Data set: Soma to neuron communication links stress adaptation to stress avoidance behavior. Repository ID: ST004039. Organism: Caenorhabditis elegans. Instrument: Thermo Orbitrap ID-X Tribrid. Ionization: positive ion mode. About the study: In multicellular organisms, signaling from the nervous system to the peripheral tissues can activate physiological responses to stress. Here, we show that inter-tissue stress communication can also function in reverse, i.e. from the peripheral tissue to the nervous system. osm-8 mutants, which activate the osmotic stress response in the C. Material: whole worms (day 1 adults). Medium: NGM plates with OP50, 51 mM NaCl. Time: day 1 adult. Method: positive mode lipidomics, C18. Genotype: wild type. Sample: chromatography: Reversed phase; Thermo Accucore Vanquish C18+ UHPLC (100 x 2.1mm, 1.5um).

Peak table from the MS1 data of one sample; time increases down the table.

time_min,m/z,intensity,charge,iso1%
4.58,444.368,3.8e5,-,-
4.58,547.364,2.8e5,-,-
4.58,546.862,2.4e5,-,-
4.58,792.518,1.8e5,-,-
4.58,326.305,1.6e5,-,-
4.60,1008.144,1.7e6,2,126
4.60,382.368,1.7e6,-,-
4.60,842.532,1.3e6,1,58
4.60,672.432,1.1e6,1,37
4.60,399.310,1.0e6,1,24
4.60,673.101,8.8e5,-,-
4.60,1092.718,6.3e5,2,142
4.60,818.554,5.8e5,1,48
4.60,728.814,5.5e5,3,141
4.60,810.528,5.2e5,1,47
4.60,504.576,4.2e5,2,62
4.60,676.933,4.0e5,2,71
4.60,547.113,3.2e5,2,43
4.60,421.292,2.4e5,-,-
4.60,793.521,1.5e5,-,-
4.63,870.548,1.6e6,1,52
4.63,854.554,1.1e6,1,45
4.63,564.402,3.1e5,-,-
4.63,742.502,2.4e5,-,-
4.63,760.512,1.6e5,-,-
4.63,1222.256,1.5e5,-,-
4.65,474.313,1.1e6,1,31
4.65,519.371,7.5e5,-,-
4.65,561.418,3.7e5,-,-
4.65,532.366,2.4e5,-,-
4.65,491.340,1.9e5,-,-
4.68,902.394,8.1e5,1,64
4.68,812.543,7.2e5,1,60
4.68,885.366,2.8e5,-,-
4.68,930.425,1.9e5,-,-
4.68,768.517,1.8e5,-,-
4.68,886.579,1.7e5,1,56
4.68,628.194,1.7e5,-,-
4.70,802.559,3.9e5,1,58
4.73,774.528,3.8e5,1,48
4.73,456.405,2.7e5,-,-
4.75,504.827,4.0e5,-,-
4.75,786.528,2.2e5,-,-
4.75,404.063,2.1e5,-,-
4.75,756.517,1.8e5,-,-
4.75,1221.755,1.7e5,1,97
4.75,823.568,1.5e5,-,-
4.78,818.533,1.4e6,1,52
4.78,672.767,1.2e6,-,-
4.78,780.517,9.1e5,1,52
4.78,395.388,2.7e5,-,-
4.78,457.286,2.6e5,-,-
4.78,846.876,2.3e5,-,-
4.78,1010.150,2.2e5,-,-
4.78,815.173,1.9e5,3,83
4.78,1269.812,1.8e5,-,-
4.81,616.050,9.2e5,3,95
4.81,462.540,2.4e5,-,-
4.81,462.289,2.0e5,-,-
4.81,1137.181,1.9e5,2,141
4.81,635.410,1.8e5,-,-
4.83,798.528,1.6e6,1,45
4.83,676.933,6.5e5,2,78
4.83,840.516,5.7e5,1,65
4.83,816.574,5.4e5,-,-
4.83,708.953,3.9e5,2,88
4.83,1352.860,3.4e5,1,84
4.83,762.528,2.8e5,-,-
4.83,630.413,2.4e5,-,-
4.83,880.509,1.8e5,-,-
4.83,816.517,1.5e5,-,-
4.86,385.183,3.5e5,-,-
4.86,820.512,3.2e5,1,44
4.86,449.337,3.1e5,1,34
4.86,329.157,3.1e5,-,-
4.86,397.183,2.5e5,-,-
4.86,381.188,2.5e5,-,-
4.86,425.214,2.4e5,-,-
4.86,443.225,2.2e5,-,-
4.86,353.157,2.1e5,-,-
4.86,399.199,1.9e5,-,-
4.86,311.146,1.9e5,-,-
4.86,283.115,1.9e5,-,-
4.86,297.131,1.8e5,-,-
4.86,369.152,1.8e5,-,-
4.86,864.515,1.7e5,-,-
4.86,309.131,1.7e5,-,-
4.86,433.254,1.7e5,-,-
4.86,345.152,1.7e5,-,-
4.86,520.311,1.6e5,-,-
4.86,401.178,1.6e5,-,-
4.86,422.238,1.5e5,-,-
4.86,810.491,1.5e5,-,-
4.88,832.570,8.6e5,1,50
4.88,1183.713,8.3e5,1,75
4.88,592.360,7.2e5,2,67
4.88,341.157,3.4e5,-,-
4.88,295.115,2.8e5,-,-
4.88,404.228,2.6e5,-,-
4.88,357.152,2.5e5,-,-
4.88,339.141,2.4e5,-,-
4.88,383.168,2.3e5,-,-
4.88,415.194,2.2e5,-,-
4.88,441.209,2.2e5,-,-
4.88,367.173,2.1e5,-,-
4.88,369.188,2.1e5,-,-
4.88,343.173,2.0e5,-,-
4.88,455.225,1.8e5,-,-
4.88,439.230,1.8e5,-,-
4.88,355.173,1.7e5,-,-
4.88,325.162,1.7e5,-,-
4.88,413.178,1.7e5,-,-
4.88,454.264,1.6e5,-,-
4.88,411.199,1.5e5,-,-
4.88,271.154,1.5e5,-,-
4.88,387.199,1.5e5,-,-
4.91,521.291,9.4e5,1,31
4.91,485.314,2.6e5,-,-
4.93,379.318,1.1e6,1,25
4.93,279.305,7.9e5,-,-
4.93,357.336,7.7e5,1,18
4.93,402.394,7.3e5,1,27
4.93,552.402,3.9e5,-,-
4.93,297.315,3.4e5,-,-
4.93,339.326,3.2e5,-,-
4.93,455.334,2.5e5,-,-
4.96,862.559,1.2e6,1,48
4.96,295.299,7.2e5,-,-
4.96,355.321,3.0e5,-,-
4.96,400.378,2.7e5,-,-
4.96,858.549,2.3e5,-,-
4.96,494.296,2.2e5,-,-
4.96,766.501,1.5e5,-,-
4.96,725.118,1.5e5,3,73
4.98,284.295,6.6e5,-,-
4.98,360.232,4.4e5,-,-
4.98,845.552,3.5e5,-,-
5.01,480.345,8.4e5,-,-
5.01,817.578,2.8e5,-,-
5.01,366.373,2.0e5,-,-
5.03,412.415,3.4e5,-,-
5.06,800.544,8.4e5,1,46
5.06,788.543,2.8e5,-,-
5.06,830.517,2.5e5,1,56
5.06,790.523,2.5e5,1,49
5.08,529.344,1.7e5,-,-
5.11,510.355,1.5e6,1,28
5.11,814.559,1.4e6,1,48
5.11,399.326,2.3e5,-,-
5.14,806.533,7.7e5,1,58
5.14,482.360,5.6e5,-,-
5.16,776.543,7.3e5,1,44
5.16,617.908,2.8e5,2,49
5.19,744.432,8.6e5,1,50
5.19,716.401,7.7e5,1,56
5.19,432.332,4.0e5,-,-
5.19,757.427,3.6e5,1,38
5.19,823.207,3.2e5,3,119
5.19,1234.307,2.3e5,2,128
5.19,721.356,1.8e5,-,-
5.19,617.657,1.6e5,2,95
5.19,710.475,1.5e5,-,-
5.21,355.284,8.2e5,1,26
5.21,1149.734,6.8e5,2,117
5.21,766.825,5.5e5,3,143
5.21,575.621,3.6e5,2,35
5.21,400.342,3.6e5,-,-
5.21,377.266,3.3e5,-,-
5.21,575.370,2.8e5,1,36
5.21,868.569,2.5e5,1,54
5.24,844.548,6.3e5,-,-
5.24,884.564,5.2e5,1,51
5.24,512.394,3.6e5,-,-
5.24,785.515,1.5e5,-,-
5.26,797.552,2.5e5,-,-
5.26,470.420,2.3e5,-,-
5.26,746.497,1.8e5,-,-
5.26,504.316,1.7e5,-,-
5.29,864.573,3.7e5,1,50
5.29,772.491,2.6e5,1,48
5.29,748.490,2.5e5,1,36
5.31,540.498,1.5e6,1,35
5.31,758.533,2.8e5,-,-
5.31,368.425,2.3e5,-,-
5.31,941.270,1.8e5,-,-
5.34,412.378,8.7e5,1,32
5.34,772.512,3.0e5,1,54
5.36,824.522,2.9e5,1,57
5.36,359.315,2.3e5,-,-
5.39,819.024,3.1e5,2,92
5.41,1149.733,6.6e5,-,-
5.41,766.824,6.1e5,3,118
5.41,782.533,3.9e5,1,53
5.41,575.872,3.2e5,-,-
5.41,460.698,1.8e5,-,-
5.44,279.159,1.6e6,1,19
5.44,710.442,5.9e5,3,121
5.44,794.533,3.6e5,1,52
5.44,803.542,2.7e5,1,43
5.44,492.404,2.6e5,1,44
5.44,261.148,1.7e5,-,-
5.44,429.240,1.6e5,-,-
5.44,533.334,1.6e5,-,-
5.46,357.300,1.7e6,1,21
5.46,478.389,1.1e6,1,33
5.46,1065.160,8.7e5,2,118
5.46,379.282,6.4e5,1,20
5.46,588.447,5.3e5,1,32
5.46,464.373,2.4e5,-,-
5.46,450.357,2.1e5,-,-
5.46,593.402,2.1e5,-,-
5.46,533.084,1.9e5,-,-
5.46,616.478,1.6e5,-,-
5.49,860.541,6.4e5,-,-
5.49,823.567,6.0e5,-,-
5.49,402.358,5.9e5,-,-
5.49,796.548,4.7e5,-,-
5.49,846.585,1.8e5,1,62
5.49,789.553,1.8e5,-,-
5.51,786.506,6.9e5,1,67
5.51,383.331,2.5e5,-,-
5.51,820.490,2.5e5,-,-
5.51,566.418,2.4e5,-,-
5.54,756.503,2.8e5,-,-
5.54,406.280,2.1e5,-,-
5.57,802.559,1.8e6,1,53
5.57,376.197,1.5e5,-,-
5.59,786.565,2.8e5,1,42
5.59,854.554,2.7e5,-,-
5.59,374.254,2.5e5,-,-
5.59,490.301,2.0e5,-,-
5.62,393.297,1.4e6,1,25
5.62,259.190,8.9e5,-,-
5.62,458.420,4.2e5,-,-
5.62,388.342,3.6e5,1,33
5.62,378.248,2.0e5,-,-
5.62,446.311,1.9e5,-,-
5.62,414.358,1.9e5,-,-
5.62,642.465,1.8e5,-,-
5.62,444.295,1.5e5,-,-
5.64,836.543,1.0e6,1,59
5.64,798.528,9.6e5,1,53
5.64,819.024,3.9e5,2,64
5.64,348.238,2.9e5,-,-
5.64,847.567,1.7e5,-,-
5.67,350.217,4.7e5,-,-
5.67,334.222,3.6e5,-,-
5.67,770.496,2.0e5,-,-
5.67,850.540,1.9e5,2,101
5.69,733.949,4.9e5,2,85
5.69,1466.890,2.0e5,1,92
5.69,506.332,1.9e5,-,-
5.69,736.491,1.9e5,1,50
5.69,752.486,1.5e5,-,-
5.72,796.488,2.1e5,1,56
5.74,524.371,6.6e5,1,24
5.74,784.548,6.3e5,1,51
5.74,796.512,4.6e5,1,52
5.74,415.357,2.7e5,-,-
5.74,460.415,1.8e5,-,-
5.77,780.517,4.7e5,1,48
5.77,778.501,2.8e5,1,37
5.77,825.583,1.5e5,-,-
5.79,840.575,1.2e6,1,51
5.79,338.342,4.7e5,1,25
5.79,352.233,3.4e5,-,-
5.79,819.536,1.5e5,-,-
5.82,826.559,6.7e5,1,52
5.82,808.548,5.8e5,1,53
5.82,390.249,4.8e5,-,-
5.82,679.562,4.5e5,-,-
5.82,462.306,2.8e5,-,-
5.82,450.306,2.1e5,-,-
5.84,473.318,1.2e6,1,27
5.84,824.522,7.9e5,1,59
5.84,518.376,6.0e5,1,37
5.84,560.423,5.6e5,1,41
5.84,870.549,3.6e5,1,66
5.84,464.285,3.1e5,-,-
5.84,760.512,3.0e5,-,-
5.84,574.439,2.1e5,-,-
5.84,531.371,2.0e5,-,-
5.84,330.227,1.8e5,-,-
5.84,466.264,1.8e5,-,-
5.87,816.481,9.7e5,1,53
5.87,408.259,4.5e5,-,-
5.87,448.290,4.2e5,1,28
5.87,388.269,3.1e5,-,-
5.87,426.430,2.8e5,-,-
5.87,762.506,2.1e5,1,46
5.87,386.254,1.7e5,-,-
5.87,480.280,1.7e5,-,-
5.90,804.575,3.4e5,-,-
5.90,790.559,3.3e5,1,46
5.90,506.296,1.6e5,-,-
5.92,724.491,8.8e5,1,45
5.92,917.934,3.6e5,-,-
5.92,484.436,3.2e5,1,32
5.92,430.425,2.7e5,-,-
5.92,918.269,2.4e5,-,-
5.92,688.703,2.2e5,2,69
5.92,646.165,2.2e5,-,-
5.92,290.196,2.1e5,-,-
5.95,646.416,3.7e5,2,39
5.95,861.217,3.2e5,3,146
5.95,646.667,3.2e5,-,-
5.95,846.564,2.9e5,-,-
5.95,362.254,1.5e5,-,-
5.97,834.504,8.7e5,1,52
5.97,1291.825,3.3e5,2,96
5.97,863.561,2.3e5,-,-
6.00,772.491,7.1e5,1,58
6.02,828.575,4.2e5,1,47
6.02,332.207,3.2e5,-,-
6.02,804.469,2.9e5,-,-
6.05,410.399,6.1e5,-,-
6.05,788.580,1.8e5,-,-
6.07,476.329,5.1e5,-,-
6.07,459.302,4.2e5,1,26
6.07,504.361,3.8e5,1,48
6.07,712.491,3.3e5,1,59
6.07,546.407,2.2e5,-,-
6.07,772.548,2.1e5,-,-
6.07,427.251,1.8e5,-,-
6.07,776.544,1.7e5,-,-
6.07,838.478,1.6e5,-,-
6.10,858.575,1.1e6,1,48
6.10,784.512,4.0e5,1,39
6.10,800.473,3.5e5,1,47
6.10,800.483,2.4e5,-,-
6.10,792.538,1.5e5,-,-
6.10,786.530,1.5e5,-,-
6.12,824.543,1.1e6,1,56
6.15,798.564,1.2e6,1,53
6.15,766.501,2.1e5,1,49
6.17,760.548,4.1e5,1,40
6.17,826.595,2.2e5,-,-
6.17,917.600,1.6e5,-,-
6.20,1291.323,3.6e5,2,157
6.20,861.217,3.2e5,3,172
6.20,646.416,2.8e5,-,-
6.20,478.301,2.6e5,-,-
6.20,646.667,2.5e5,-,-
6.20,430.280,1.9e5,-,-
6.20,662.475,1.6e5,-,-
6.22,822.564,1.2e6,1,53
6.22,818.590,5.2e5,-,-
6.22,404.264,4.7e5,1,23
6.22,774.528,4.3e5,1,51
6.22,604.129,2.1e5,-,-
6.22,438.269,2.1e5,-,-
6.22,756.517,2.0e5,-,-
6.22,330.191,1.9e5,-,-
6.22,323.146,1.9e5,-,-
6.22,792.481,1.6e5,-,-
6.25,1206.749,6.9e5,2,128
6.25,306.191,3.5e5,-,-
6.25,804.835,3.3e5,3,154
6.25,341.157,3.0e5,-,-
6.25,339.141,2.3e5,-,-
6.25,357.152,1.9e5,-,-
6.25,345.152,1.8e5,-,-
6.25,459.220,1.6e5,-,-
6.25,499.251,1.6e5,-,-
6.27,419.349,4.2e5,-,-
6.27,442.425,4.2e5,1,29
6.27,806.532,3.9e5,1,51
6.27,824.523,3.8e5,1,56
6.27,319.336,2.6e5,-,-
6.27,462.269,2.3e5,-,-
6.27,960.111,2.2e5,2,135
6.27,415.194,2.0e5,-,-
6.27,441.209,1.9e5,-,-
6.27,431.188,1.7e5,-,-
6.27,424.254,1.6e5,-,-
6.27,327.141,1.6e5,-,-
6.30,852.574,1.9e6,1,52
6.30,383.331,6.1e5,1,30
6.30,824.579,4.1e5,-,-
6.30,392.264,3.5e5,-,-
6.30,874.556,3.5e5,1,45
6.30,446.275,2.7e5,-,-
6.30,422.275,2.4e5,-,-
6.30,368.228,1.8e5,-,-
6.30,490.337,1.6e5,-,-
6.33,834.564,7.5e5,1,47
6.33,406.243,5.4e5,-,-
6.33,380.228,4.0e5,-,-
6.33,786.506,3.7e5,1,49
6.33,819.594,3.4e5,-,-
6.33,810.504,3.4e5,1,54
6.33,836.579,3.2e5,1,54
6.35,364.233,5.3e5,-,-
6.35,804.575,4.2e5,-,-
6.38,376.269,1.5e5,-,-
6.40,419.315,3.7e5,-,-
6.40,434.275,2.7e5,-,-
6.40,700.491,1.8e5,-,-
6.40,304.212,1.5e5,-,-
6.43,460.363,1.3e6,1,31
